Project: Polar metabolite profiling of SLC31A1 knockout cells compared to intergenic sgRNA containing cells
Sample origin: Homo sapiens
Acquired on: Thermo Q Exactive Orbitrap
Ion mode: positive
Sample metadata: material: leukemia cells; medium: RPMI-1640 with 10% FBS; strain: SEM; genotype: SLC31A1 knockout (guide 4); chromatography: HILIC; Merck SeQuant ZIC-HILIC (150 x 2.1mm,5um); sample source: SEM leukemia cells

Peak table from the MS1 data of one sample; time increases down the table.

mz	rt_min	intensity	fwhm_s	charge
276.119	7.06	3.2e5	9	-
235.092	7.06	2.3e5	13	-
365.207	7.06	2.2e5	10	-
168.029	7.08	1.9e6	13	-
197.056	7.08	6.7e5	10	-
304.150	7.08	5.4e5	26	-
203.066	7.08	3.3e5	10	-
147.076	7.08	3.0e5	22	-
164.067	7.08	2.3e5	37	-
171.040	7.10	1.0e6	9	-
260.123	7.10	6.4e5	28	-
212.105	7.10	3.6e5	15	-
164.055	7.10	3.4e5	22	-
178.050	7.10	2.3e5	14	-
114.055	7.12	1.5e6	25	-
290.134	7.12	5.0e5	18	-
251.102	7.12	5.0e5	17	-
214.032	7.12	4.2e5	9	-
296.148	7.12	4.1e5	9	-
194.048	7.12	2.6e5	32	-
168.138	7.12	2.6e5	29	-
196.060	7.13	2.1e6	13	1
192.050	7.13	1.9e6	8	-
277.103	7.13	7.7e5	16	-
174.040	7.13	6.3e5	10	-
296.076	7.13	5.3e5	24	-
128.082	7.13	4.1e5	14	-
288.071	7.13	3.6e5	15	-
287.087	7.13	2.8e5	25	-
250.092	7.15	1.9e6	17	1
206.102	7.15	8.2e5	36	-
123.097	7.15	8.1e5	9	-
151.079	7.15	6.3e5	20	-
272.124	7.15	4.5e5	28	-
306.099	7.15	4.4e5	9	-
157.054	7.15	3.6e5	5	-
263.076	7.15	2.8e5	13	-
266.123	7.15	2.4e5	22	-
255.050	7.15	2.4e5	14	-
415.008	7.15	2.3e5	37	-
279.108	7.15	2.3e5	5	-
361.076	7.17	6.0e5	20	-
197.092	7.17	5.4e5	32	-
136.060	7.17	5.3e5	18	-
349.141	7.17	3.4e5	13	-
330.081	7.17	2.9e5	24	-
216.050	7.19	4.6e5	16	-
181.061	7.19	4.2e5	30	-
167.045	7.19	3.9e5	14	-
143.053	7.19	2.5e5	14	-
281.113	7.19	2.3e5	10	-
288.107	7.21	2.0e6	20	1
222.088	7.21	7.3e5	16	-
272.087	7.21	6.0e5	13	-
176.055	7.21	3.0e5	15	-
214.144	7.21	2.9e5	28	-
428.139	7.21	2.7e5	9	-
139.039	7.21	2.7e5	35	-
207.098	7.21	2.7e5	35	-
76.088	7.21	2.4e5	6	-
215.066	7.23	1.7e6	22	-
256.092	7.23	7.4e5	12	-
206.066	7.23	5.8e5	16	-
120.062	7.23	4.6e5	13	-
188.055	7.23	4.5e5	28	-
366.139	7.23	3.6e5	22	-
122.070	7.23	3.5e5	22	-
326.107	7.23	3.4e5	20	-
166.097	7.23	3.0e5	43	-
175.071	7.23	3.0e5	16	-
213.123	7.23	3.0e5	55	-
451.172	7.23	2.8e5	16	-
432.200	7.23	2.6e5	24	-
400.243	7.23	2.4e5	29	-
277.199	7.23	2.3e5	18	-
260.113	7.25	1.4e6	12	-
214.099	7.25	5.1e5	21	-
223.095	7.25	5.0e5	13	-
212.084	7.25	3.9e5	37	-
295.092	7.25	3.4e5	17	-
121.063	7.25	3.2e5	10	-
358.197	7.25	3.2e5	24	-
187.126	7.25	3.1e5	95	-
300.071	7.25	2.8e5	24	-
120.101	7.25	2.4e5	8	-
103.039	7.27	1.2e6	14	-
156.102	7.27	7.6e5	10	-
246.144	7.27	7.1e5	15	-
260.053	7.27	6.0e5	10	-
120.070	7.27	3.7e5	12	-
120.069	7.27	3.3e5	12	-
135.101	7.27	3.1e5	38	-
295.057	7.27	2.5e5	17	-
204.159	7.27	2.4e5	13	-
120.031	7.27	2.3e5	14	-
187.108	7.29	8.4e5	16	-
116.037	7.29	7.5e5	5	-
109.040	7.29	5.1e5	12	-
207.076	7.29	2.5e5	16	-
253.111	7.29	2.5e5	13	-
